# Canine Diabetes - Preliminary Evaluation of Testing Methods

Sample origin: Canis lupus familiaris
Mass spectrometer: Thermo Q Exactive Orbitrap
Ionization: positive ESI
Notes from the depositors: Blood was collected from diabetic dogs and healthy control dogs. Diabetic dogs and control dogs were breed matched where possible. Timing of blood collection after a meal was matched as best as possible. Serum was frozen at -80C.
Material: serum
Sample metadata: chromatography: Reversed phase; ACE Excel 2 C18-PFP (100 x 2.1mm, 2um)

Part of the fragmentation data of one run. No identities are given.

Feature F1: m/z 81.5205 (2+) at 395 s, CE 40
(56.9651 100) (58.5048 7) (59.5213 6) (67.5100 41) (71.0292 9)
(76.5151 61) (85.5205 10)

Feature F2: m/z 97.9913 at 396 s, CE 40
(56.9651 12) (72.9372 15) (77.9987 5) (86.0065 7) (87.0040 100)
(90.9476 13) (96.0094 17)

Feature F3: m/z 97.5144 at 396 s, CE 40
(56.9651 37) (72.9370 12) (77.9986 4) (86.0064 15) (87.0040 100)
(90.9477 16) (96.0095 21)

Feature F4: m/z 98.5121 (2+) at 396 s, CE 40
(56.9651 60) (58.5048 3) (67.5101 19) (72.9371 14) (75.4962 4)
(76.5151 34) (79.0180 12) (85.5206 9) (87.0040 100) (87.5057 6)
(88.0041 4) (88.0231 15) (90.9477 11) (96.0095 25) (97.0094 3)
(108.9579 11) (113.9634 52) (131.9740 39)

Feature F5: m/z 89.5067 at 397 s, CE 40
(56.9650 100) (79.0179 10) (87.0040 5)

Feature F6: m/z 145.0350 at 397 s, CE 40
(56.9652 9) (78.9970 6) (84.9597 42) (88.0392 11) (97.0077 32)
(99.0034 4) (102.9704 11) (120.9807 5) (121.9661 3) (122.0191 100)

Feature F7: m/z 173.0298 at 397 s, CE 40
(69.0448 3) (71.9294 11) (72.9375 4) (80.9926 3) (88.0395 5)
(89.0427 3) (89.9398 8) (90.9033 38) (97.0077 15) (99.0032 40)
(107.9507 13) (122.0191 100) (125.9608 19) (130.9667 3) (131.9296 5)
(148.9769 26) (149.9404 27) (150.0143 68)

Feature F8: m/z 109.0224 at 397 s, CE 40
(72.9371 5) (77.9987 5) (86.0063 12) (87.0040 100) (90.9477 3)
(96.0092 23)

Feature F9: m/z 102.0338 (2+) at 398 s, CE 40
(56.9651 100) (58.5048 9) (67.5100 43) (76.5152 52) (79.0179 26)
(85.5205 7) (88.0233 36) (97.0285 4)

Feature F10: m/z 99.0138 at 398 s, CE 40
(56.9651 100) (72.9372 16) (77.0127 3) (79.0180 13) (87.0040 70)
(88.0043 4) (88.0231 26) (90.9474 9) (96.0095 14) (97.0095 5)

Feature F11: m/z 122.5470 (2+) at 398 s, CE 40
(56.9650 84) (58.5047 9) (67.5099 39) (70.0125 6) (76.5150 43)
(79.0179 74) (79.5198 3) (85.5206 8) (88.0231 100) (88.5249 4)
(97.0285 10) (99.5309 3)

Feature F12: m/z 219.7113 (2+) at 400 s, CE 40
(58.0655 100) (140.1431 28) (172.9522 4) (190.9624 3) (198.2092 5)
(219.7119 4) (256.2735 12) (299.2814 7)

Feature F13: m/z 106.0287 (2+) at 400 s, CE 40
(54.5844 18) (56.6674 19) (56.9650 21) (59.5106 19) (64.9548 100)
(71.5049 32) (80.5103 20) (83.0129 19) (89.5157 22) (92.0175 19)
(92.5286 18) (117.7434 19) (179.8904 19) (208.2578 20)

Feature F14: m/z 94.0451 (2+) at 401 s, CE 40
(59.5213 21) (68.5265 12) (71.0291 100) (71.5297 15) (72.0280 7)
(80.0344 43) (80.5348 7) (100.0242 3)

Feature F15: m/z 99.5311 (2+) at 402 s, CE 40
(56.9651 100) (58.5049 5) (67.5101 39) (76.5151 65) (77.0127 3)
(79.0178 24) (85.5204 20) (86.0179 3) (87.0040 35) (88.0232 33)
(96.0091 4) (97.0096 4) (97.0282 3) (113.9634 20) (131.9741 16)

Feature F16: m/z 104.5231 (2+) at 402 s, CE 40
(56.9651 24) (58.0654 24) (60.0810 10) (60.9580 100) (67.5100 3)
(69.5064 41) (76.5151 10) (78.5117 53) (79.0180 4) (81.0142 20)
(84.9595 10) (87.5171 4) (88.0229 3) (90.0197 31) (90.5218 3)
(91.0099 4)

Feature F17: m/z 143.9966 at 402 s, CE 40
(56.9651 16) (78.9968 4) (84.9597 100) (97.0077 18) (102.9704 28)
(120.0233 11) (120.9807 13) (122.0191 32)

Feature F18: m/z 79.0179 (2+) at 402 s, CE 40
(56.9651 100) (58.5049 6) (67.5101 33) (76.5151 47) (85.5204 7)
(88.0232 4)

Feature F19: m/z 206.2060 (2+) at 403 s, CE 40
(58.0655 100) (58.8695 3) (66.1462 4) (67.9390 4) (74.0602 9)
(87.6659 4) (97.1907 3) (140.1434 24) (156.5105 3) (183.0064 5)
(197.2761 4) (272.2701 15) (332.3326 4) (359.7687 5)

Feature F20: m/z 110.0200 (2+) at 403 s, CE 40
(56.9651 7) (67.5100 3) (72.9372 5) (76.5151 5) (77.9986 4)
(79.0177 3) (85.5206 3) (87.0040 100) (87.5058 5) (88.0043 3)
(88.0231 5) (90.9477 4) (96.0094 29) (97.0095 4) (113.9634 29)
(131.9739 25)

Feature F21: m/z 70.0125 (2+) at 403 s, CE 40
(56.7214 10) (56.9651 100) (67.5100 45) (76.5151 68) (85.5204 10)
(100.1692 11)

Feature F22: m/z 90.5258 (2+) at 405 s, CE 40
(56.9651 100) (58.5049 9) (67.5100 44) (76.5152 61) (79.0180 8)
(85.5205 8) (88.0232 11)

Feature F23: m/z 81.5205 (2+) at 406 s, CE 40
(56.9651 100) (58.5049 10) (59.5213 6) (67.5101 44) (68.5265 5)
(71.0289 10) (76.5151 47) (85.5205 10) (88.0229 6)

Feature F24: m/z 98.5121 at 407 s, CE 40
(56.9651 65) (72.9373 19) (77.9986 6) (79.0177 8) (87.0040 100)
(88.0232 16) (90.9477 9) (96.0092 24) (97.0096 6)

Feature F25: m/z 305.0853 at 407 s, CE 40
(67.6258 77) (67.8061 82) (93.9211 86) (118.1298 71) (143.7887 93)
(271.2544 100)

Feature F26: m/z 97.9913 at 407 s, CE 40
(56.9652 19) (72.9370 17) (77.9988 4) (86.0062 5) (87.0040 100)
(90.9477 12) (96.0095 26)

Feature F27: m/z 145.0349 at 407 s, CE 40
(56.9650 7) (60.9868 4) (62.9294 4) (78.9970 7) (84.9597 37)
(97.0076 30) (99.0029 4) (102.9702 11) (120.9805 5) (121.9659 5)
(122.0191 100)

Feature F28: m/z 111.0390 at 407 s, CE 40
(56.9651 65) (72.9370 14) (77.0127 7) (79.0178 24) (86.0179 10)
(87.0041 100) (88.0043 15) (88.0232 40) (89.0017 4) (96.0093 27)
(97.0097 30) (98.0073 7)

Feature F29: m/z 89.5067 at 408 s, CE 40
(56.9651 100) (79.0179 12) (87.0040 6)

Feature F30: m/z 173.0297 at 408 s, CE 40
(71.9295 14) (72.9372 5) (84.9597 4) (89.9398 11) (90.9031 36)
(97.0078 12) (99.0034 36) (107.9504 13) (117.0142 3) (122.0191 100)
(125.9607 22) (130.9666 5) (131.9295 3) (148.9773 30) (149.9400 18)
(150.0143 61) (167.9511 4)

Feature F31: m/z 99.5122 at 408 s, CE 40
(56.9651 100) (72.9373 9) (77.0132 3) (79.0179 14) (86.0180 4)
(87.0040 26) (88.0231 26) (96.0095 11) (97.0096 4)

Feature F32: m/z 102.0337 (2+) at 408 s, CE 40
(56.9651 100) (58.5048 10) (67.5100 43) (70.0126 3) (76.5152 53)
(79.0179 27) (85.5205 7) (88.0231 35) (97.0283 5)

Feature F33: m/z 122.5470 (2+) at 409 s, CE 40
(56.9651 88) (58.5048 8) (67.5100 41) (70.0126 6) (76.5151 47)
(79.0179 74) (79.5198 3) (85.5204 7) (88.0232 100) (88.5250 5)
(97.0286 9)

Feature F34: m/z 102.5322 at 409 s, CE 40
(56.9651 100) (79.0179 24) (88.0231 36) (97.0284 4)

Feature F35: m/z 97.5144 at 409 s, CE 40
(56.0497 13) (56.9651 29) (72.9371 13) (74.9978 3) (86.0063 14)
(87.0040 100) (90.9479 12) (96.0094 29)

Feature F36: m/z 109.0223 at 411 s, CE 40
(72.9370 5) (77.9986 4) (86.0065 11) (87.0040 100) (90.9477 4)
(96.0094 24)

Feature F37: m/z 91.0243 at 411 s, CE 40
(56.9651 100) (79.0179 8) (88.0231 10)

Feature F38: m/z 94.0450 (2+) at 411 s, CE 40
(59.5213 20) (62.0239 3) (68.5265 17) (71.0291 100) (71.5297 13)
(72.0279 6) (80.0344 50) (80.5350 9) (81.0331 5) (100.0243 3)
(118.0349 4)

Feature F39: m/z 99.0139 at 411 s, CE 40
(56.9651 100) (72.9370 16) (79.0178 21) (87.0040 74) (88.0231 27)
(90.9476 5) (96.0095 27) (97.0094 10)

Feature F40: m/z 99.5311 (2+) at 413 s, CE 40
(56.9651 100) (58.5048 4) (67.5100 42) (72.9371 5) (76.5151 49)
(77.0126 4) (79.0178 24) (85.5206 20) (86.0180 4) (87.0040 33)
(88.0230 28) (113.9634 14) (131.9740 12)

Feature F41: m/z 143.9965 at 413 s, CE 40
(56.9651 15) (78.9969 5) (84.9597 100) (88.0231 7) (97.0078 21)
(102.9702 25) (120.0235 12) (120.9808 12) (121.9660 3) (122.0192 40)
(138.9915 3)

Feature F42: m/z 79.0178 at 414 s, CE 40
(56.9651 100) (58.5048 4) (67.5100 39) (76.5151 48)

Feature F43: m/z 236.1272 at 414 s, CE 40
(125.9171 55) (152.8752 44) (161.8808 44) (172.9521 100) (236.1289 59)

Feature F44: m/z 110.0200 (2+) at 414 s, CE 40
(56.9651 7) (67.5100 3) (72.9371 5) (76.5151 6) (77.9986 5)
(85.5206 3) (87.0040 100) (87.5056 5) (88.0231 4) (96.0094 27)
(97.0095 4) (113.9634 28) (131.9740 23)

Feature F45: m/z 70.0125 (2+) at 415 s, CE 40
(56.9650 100) (58.6350 12) (67.5100 50) (67.6141 11) (76.5151 61)
(82.0698 11) (89.5885 12) (97.0735 11) (111.9488 12)

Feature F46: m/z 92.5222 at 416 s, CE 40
(56.9651 6) (58.9612 7) (60.9580 100) (81.0145 5) (89.0214 5)
(90.0196 5)

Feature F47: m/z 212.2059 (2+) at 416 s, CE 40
(58.0655 100) (65.4061 3) (73.7343 3) (81.0701 3) (84.9598 15)
(88.9527 12) (123.1176 5) (140.1432 16) (183.1871 4) (232.8661 3)
(284.2680 23) (310.2863 4) (396.0485 3)

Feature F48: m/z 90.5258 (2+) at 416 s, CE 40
(56.9651 100) (58.5049 12) (67.5100 54) (76.5150 51) (79.0178 11)
(85.5205 8) (88.0230 12)

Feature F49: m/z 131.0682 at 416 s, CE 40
(87.0040 9) (88.0041 3) (95.0490 3) (97.0094 6) (103.0542 6)
(113.9634 3) (131.0685 100)

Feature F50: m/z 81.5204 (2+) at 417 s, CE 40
(56.9651 100) (58.5048 9) (67.5101 44) (71.0293 4) (76.5151 56)
(85.5206 9) (88.0231 4)

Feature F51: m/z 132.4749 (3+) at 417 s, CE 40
(56.9651 42) (58.0655 25) (72.9370 63) (76.5151 66) (77.0127 46)
(85.5206 40) (86.0180 39) (86.0965 75) (88.0040 91) (88.0229 28)
(89.0021 61) (90.9477 42) (97.0097 100) (97.0286 36) (98.0073 78)
(99.0033 35) (100.5100 25) (122.0194 55)

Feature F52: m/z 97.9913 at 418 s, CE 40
(55.9347 4) (56.0498 8) (56.9651 17) (72.9372 16) (77.9989 6)
(86.0065 5) (87.0040 100) (90.9477 13) (96.0095 24)

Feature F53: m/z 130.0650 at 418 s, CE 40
(87.0040 2) (103.0542 1) (130.0651 100)

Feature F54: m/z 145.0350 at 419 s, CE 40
(56.9651 5) (62.9294 3) (78.9970 8) (84.9597 33) (97.0076 28)
(99.0033 5) (102.9702 10) (120.9808 5) (121.9659 6) (122.0191 100)

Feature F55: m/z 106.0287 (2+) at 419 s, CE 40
(52.1823 15) (56.9650 24) (62.2751 13) (64.9548 100) (68.0193 19)
(71.5049 59) (74.9920 13) (76.3411 15) (77.0771 15) (80.5102 31)
(82.0817 14) (92.0178 16) (127.9604 14)

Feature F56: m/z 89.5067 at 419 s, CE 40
(56.9650 100) (79.0179 9) (87.0039 6)

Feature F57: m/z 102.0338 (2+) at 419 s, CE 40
(56.9651 100) (58.5048 10) (67.5100 44) (76.5152 53) (79.0179 26)
(85.5206 6) (88.0233 34) (97.0284 3)

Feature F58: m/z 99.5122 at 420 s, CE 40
(56.9651 100) (72.0442 3) (72.9372 5) (77.0129 5) (79.0178 25)
(86.0179 5) (87.0040 35) (88.0040 4) (88.0230 24) (96.0092 4)
(97.0096 4)

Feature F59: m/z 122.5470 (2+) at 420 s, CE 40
(56.9650 98) (58.5048 10) (67.5099 47) (70.0126 8) (76.5152 48)
(79.0179 92) (79.5198 4) (85.5205 5) (88.0231 100) (88.5250 4)
(90.5259 3) (97.0285 8)

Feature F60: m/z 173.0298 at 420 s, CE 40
(71.9294 15) (72.9370 3) (84.9598 3) (89.9397 4) (90.9034 30)
(97.0077 15) (99.0032 50) (107.9500 12) (122.0192 100) (125.9610 22)
(130.9661 5) (131.9295 3) (132.0034 4) (148.9771 33) (149.9399 22)
(150.0141 67)

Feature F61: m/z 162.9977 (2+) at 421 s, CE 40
(69.0337 5) (77.0142 3) (79.9490 4) (80.9450 31) (84.9597 54)
(98.9555 5) (102.9705 10) (116.9663 100) (120.9808 4) (139.9820 87)
(140.0299 16)

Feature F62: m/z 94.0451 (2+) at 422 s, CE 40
(59.5213 21) (62.0239 3) (68.5265 16) (71.0291 100) (71.5297 15)
(72.0280 7) (80.0343 51) (80.5349 8) (81.0331 4) (82.5369 4)
(100.0242 4) (118.0347 4)

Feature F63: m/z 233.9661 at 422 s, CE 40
(63.9975 76) (77.0220 70) (84.9595 100) (113.1258 77) (163.1694 76)
(186.0732 75) (191.8534 77) (195.0653 84)

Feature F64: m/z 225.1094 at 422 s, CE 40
(56.9650 15) (84.9597 100) (113.9634 63) (155.9743 18) (162.0083 22)
(166.1024 17) (184.9695 20) (203.0211 19)

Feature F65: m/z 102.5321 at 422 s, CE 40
(56.9651 100) (79.0179 26) (88.0231 32) (97.0285 4)

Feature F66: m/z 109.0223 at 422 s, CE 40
(72.9371 5) (77.9989 5) (86.0065 10) (87.0040 100) (90.9476 4)
(96.0095 22)

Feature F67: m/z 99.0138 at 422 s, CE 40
(56.9651 100) (60.0446 4) (72.9370 18) (79.0177 19) (87.0040 62)
(88.0232 30) (90.9477 5) (96.0092 17) (97.0092 6)

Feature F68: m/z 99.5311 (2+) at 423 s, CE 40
(56.9651 100) (58.5048 4) (67.5100 46) (72.9372 5) (76.5151 54)
(77.0126 5) (79.0177 18) (85.5205 20) (87.0041 36) (88.0231 27)
(96.0091 6) (97.0096 6) (113.9636 21) (131.9740 15)

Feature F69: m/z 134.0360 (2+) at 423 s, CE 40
(55.0546 52) (56.9651 100) (73.0650 23) (85.4334 11) (88.0393 17)
(90.0004 19) (99.0061 14) (116.0017 14) (203.6310 11) (258.8241 13)

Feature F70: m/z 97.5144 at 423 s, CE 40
(56.0498 22) (56.9651 36) (72.9372 14) (86.0064 17) (87.0040 100)
(90.9480 12) (96.0094 16)

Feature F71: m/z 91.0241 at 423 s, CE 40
(56.9651 100) (79.0177 9) (88.0231 12)

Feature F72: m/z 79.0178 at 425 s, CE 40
(56.9651 100) (58.5048 5) (67.5100 34) (76.5151 60)

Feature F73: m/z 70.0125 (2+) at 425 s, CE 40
(50.5808 12) (56.9650 100) (76.5156 22) (82.1261 13) (85.3207 14)
(87.8475 14) (95.9908 14) (101.6470 11) (106.1611 12) (107.3887 12)
(108.4714 12) (123.1106 12) (123.3336 13)

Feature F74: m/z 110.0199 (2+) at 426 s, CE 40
(56.9651 5) (72.9372 5) (76.5151 4) (77.9986 5) (79.0178 3)
(87.0040 100) (87.5056 5) (88.0041 3) (88.0232 4) (90.9477 3)
(96.0094 20) (97.0095 4) (113.9634 29) (131.9739 21)
